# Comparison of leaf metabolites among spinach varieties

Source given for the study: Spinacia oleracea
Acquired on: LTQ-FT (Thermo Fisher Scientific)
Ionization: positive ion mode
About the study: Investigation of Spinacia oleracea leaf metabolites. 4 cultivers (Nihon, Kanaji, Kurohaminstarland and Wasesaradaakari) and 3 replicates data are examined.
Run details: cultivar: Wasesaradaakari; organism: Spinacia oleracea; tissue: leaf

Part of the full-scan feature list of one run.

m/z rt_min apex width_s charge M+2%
380.032 18.17 5.2e4 42 - -
1048.777 18.17 4.9e4 7 3 -
524.530 18.17 4.9e4 7 - -
810.414 18.20 1.6e5 546 2 -
378.035 18.29 1.9e5 35 - -
380.032 18.37 5.4e4 9 - -
1029.377 18.40 9.3e4 8 3 -
380.032 18.56 5.9e4 33 - -
803.224 18.63 8.3e4 8 - -
1043.055 18.69 7.5e5 9 3 -
1127.310 18.69 1.2e5 11 1 -
1042.996 18.69 9.8e4 9 3 -
1043.421 18.69 7.8e4 10 - -
1043.752 18.69 6.9e4 9 - -
565.249 18.69 5.4e4 8 - -
378.035 18.72 1.8e5 24 - -
1162.093 18.72 8.7e4 9 3 -
420.186 18.72 5.8e4 7 - -
374.144 18.77 6.7e4 12 - -
759.197 19.02 1.6e5 14 - -
1001.706 19.06 8.5e4 8 - -
1019.715 19.10 1.5e5 8 - -
235.181 19.10 1.3e5 14 1 -
1020.049 19.10 1.3e5 6 - -
469.191 19.10 8.8e4 11 1 -
486.218 19.10 6.0e4 11 1 -
789.207 19.13 6.0e6 11 1 8
378.035 19.13 2.0e5 49 - -
394.595 19.13 1.4e5 9 2 -
808.183 19.13 9.6e4 9 - -
394.609 19.13 7.5e4 11 - -
380.032 19.13 6.2e4 27 - -
394.613 19.13 5.6e4 14 - -
789.175 19.16 6.1e5 11 1 9
376.038 19.16 2.5e5 99 - -
235.180 19.16 1.7e5 38 1 -
789.146 19.16 1.1e5 11 - -
657.167 19.16 8.2e4 11 - -
982.366 19.25 5.1e5 9 3 -
982.646 19.25 9.6e4 11 - -
981.700 19.25 4.8e4 8 - -
1000.373 19.31 9.5e5 8 3 -
1000.652 19.31 1.5e5 8 3 -
760.268 19.31 1.1e5 8 - -
1000.736 19.31 9.4e4 6 - -
760.017 19.31 9.1e4 8 - -
1006.049 19.31 8.9e4 8 3 -
1119.410 19.35 1.4e5 9 3 -
995.268 19.35 1.1e5 8 1 -
1120.412 19.35 6.1e4 7 - -
266.232 19.38 5.2e4 49 - -
374.144 19.43 2.1e5 13 1 -
713.229 19.43 1.5e5 9 1 -
1141.325 19.43 1.3e5 9 - -
730.255 19.43 9.2e4 9 - -
380.032 19.50 5.4e4 16 - -
1006.046 19.57 7.6e4 7 3 -
563.233 19.66 4.2e5 9 1 -
580.260 19.66 1.4e5 9 1 -
906.382 19.83 1.5e5 9 2 -
906.632 19.83 1.4e5 9 2 -
906.132 19.83 6.7e4 9 - -
503.248 19.83 4.8e4 9 - -
376.038 19.91 2.7e5 141 1 -
773.214 19.94 4.2e5 9 - -
380.032 19.94 6.5e4 46 - -
266.232 19.94 4.9e4 23 - -
378.035 20.02 2.1e5 58 - -
401.613 20.02 9.2e4 11 - -
803.261 20.02 6.1e4 11 1 -
803.223 20.05 4.9e6 9 1 8
671.182 20.05 1.7e5 9 - -
610.271 20.05 7.0e4 9 - -
749.169 20.10 6.1e4 7 - -
657.166 20.13 3.7e6 11 1 6
235.180 20.13 1.7e5 54 - -
1313.327 20.13 1.4e5 6 1 -
328.584 20.13 1.2e5 8 2 -
676.140 20.17 1.1e5 8 2 -
368.573 20.17 4.7e4 10 - -
328.577 20.17 4.7e4 8 - -
593.244 20.23 2.2e5 9 1 -
610.270 20.23 1.3e5 9 - -
1009.283 20.32 3.3e5 10 1 17
380.032 20.35 5.5e4 14 - -
607.202 20.39 2.0e5 14 1 4
642.239 20.39 1.1e5 14 1 -
751.244 20.42 2.0e5 9 1 7
445.134 20.42 8.6e4 11 1 -
786.281 20.42 5.6e4 9 1 -
511.326 20.46 5.5e4 9 - -
651.249 20.49 9.4e4 12 1 -
668.276 20.49 7.7e4 14 1 -
633.239 20.49 6.4e4 12 - -
380.032 20.62 5.7e4 21 1 -
698.287 20.69 1.9e5 14 1 -
681.260 20.69 1.9e5 14 1 -
519.207 20.69 1.1e5 14 1 -
935.246 20.72 5.0e5 10 1 13
743.167 20.72 5.9e4 10 - -
974.426 20.78 7.8e4 10 - -
974.677 20.78 5.0e4 10 - -
787.193 20.88 5.7e4 9 - -
965.256 20.92 3.9e5 10 1 -
378.035 20.92 1.9e5 25 - -
666.260 20.92 7.3e4 12 1 -
380.032 20.92 6.5e4 41 - -
518.186 20.95 7.9e4 12 - -
501.160 20.95 7.1e4 10 - -
633.238 21.01 1.2e5 10 1 -
935.245 21.04 7.7e5 10 1 14
935.196 21.04 9.9e4 10 1 -
468.244 21.08 1.4e5 8 - -
451.217 21.08 1.3e5 8 1 -
627.155 21.08 9.5e4 11 - -
235.181 21.15 1.3e5 9 - -
840.256 21.15 8.3e4 9 - -
965.257 21.27 1.9e6 9 1 16
965.205 21.27 2.6e5 9 1 15
837.246 21.27 2.2e5 11 1 14
482.629 21.27 5.9e4 9 - -
872.283 21.27 5.3e4 11 1 -
994.690 21.30 6.9e4 8 2 -
994.940 21.30 6.7e4 8 - -
671.195 21.34 3.4e5 9 - -
671.206 21.34 1.2e5 9 1 -
671.182 21.37 5.0e6 9 1 7
335.592 21.37 1.5e5 9 2 -
690.157 21.37 9.6e4 7 - -
1341.361 21.37 9.6e4 7 - -
335.584 21.37 5.6e4 7 - -
335.598 21.37 4.8e4 7 - -
295.092 21.37 4.8e4 16 - -
969.428 21.40 7.9e5 10 1 -
969.178 21.40 7.5e5 10 2 -
968.927 21.40 3.0e5 10 - -
969.876 21.40 4.8e4 10 - -
969.929 21.42 4.4e5 10 1 -
593.244 21.42 8.4e4 8 - -
1131.485 21.42 6.1e4 8 - -
610.271 21.42 5.7e4 8 - -
649.234 21.47 5.8e5 10 1 6
666.261 21.47 3.2e5 10 1 -
473.202 21.47 6.2e4 10 - -
958.676 21.50 2.7e5 9 1 -
958.426 21.50 2.0e5 9 2 -
235.181 21.50 1.5e5 20 - -
959.177 21.50 1.4e5 9 - -
958.176 21.50 1.0e5 9 - -
1029.432 21.50 5.8e4 8 - -
377.041 21.50 4.9e4 64 - -
937.167 21.54 1.9e5 8 2 -
936.917 21.54 1.8e5 10 2 -
936.666 21.54 1.0e5 6 - -
378.035 21.57 2.2e5 64 1 31
235.180 21.57 1.6e5 30 - -
266.232 21.57 4.7e4 63 - -
949.262 21.60 3.7e5 9 1 15
926.415 21.60 1.4e5 9 2 -
926.165 21.60 1.4e5 7 2 -
637.212 21.69 6.0e4 10 1 -
672.250 21.69 5.7e4 10 - -
481.316 21.71 7.4e5 10 - -
445.295 21.71 3.7e5 10 1 -
979.272 21.71 3.3e5 8 1 15
463.305 21.71 3.2e5 8 1 -
376.038 21.71 2.6e5 14 - -
698.287 21.71 1.2e5 8 - -
681.260 21.71 1.2e5 8 - -
519.207 21.71 7.0e4 8 - -
498.342 21.71 5.1e4 7 - -
949.261 21.84 6.9e5 11 1 14
757.182 21.96 1.0e5 10 - -
1069.340 21.96 5.3e4 14 - -
235.181 22.00 1.4e5 17 - -
979.270 22.03 1.4e6 9 1 17
979.218 22.03 1.8e5 9 1 16
996.299 22.03 7.6e4 9 1 -
841.350 22.16 2.4e5 9 1 -
495.113 22.22 1.0e6 9 1 2
989.219 22.22 8.5e4 7 - -
495.119 22.25 6.0e4 7 - -
380.032 22.25 5.7e4 9 - -
803.203 22.31 6.8e5 13 1 10
252.086 22.31 8.1e4 13 - -
490.228 22.31 6.8e4 11 - -
455.191 22.34 5.0e4 9 - -
492.244 22.39 1.0e5 11 - -
965.256 22.39 5.6e4 9 - -
457.207 22.42 1.3e5 11 - -
378.035 22.49 2.1e5 34 - -
650.265 22.49 5.4e4 12 - -
833.213 22.53 1.3e6 10 1 13
380.032 22.53 6.6e4 61 - -
467.158 22.66 5.8e4 10 - -
589.191 22.72 8.4e5 11 1 5
624.228 22.72 3.1e5 11 1 -
1281.575 22.75 1.1e5 9 1 -
376.038 22.80 2.8e5 124 1 2
979.272 22.84 1.2e5 9 - -
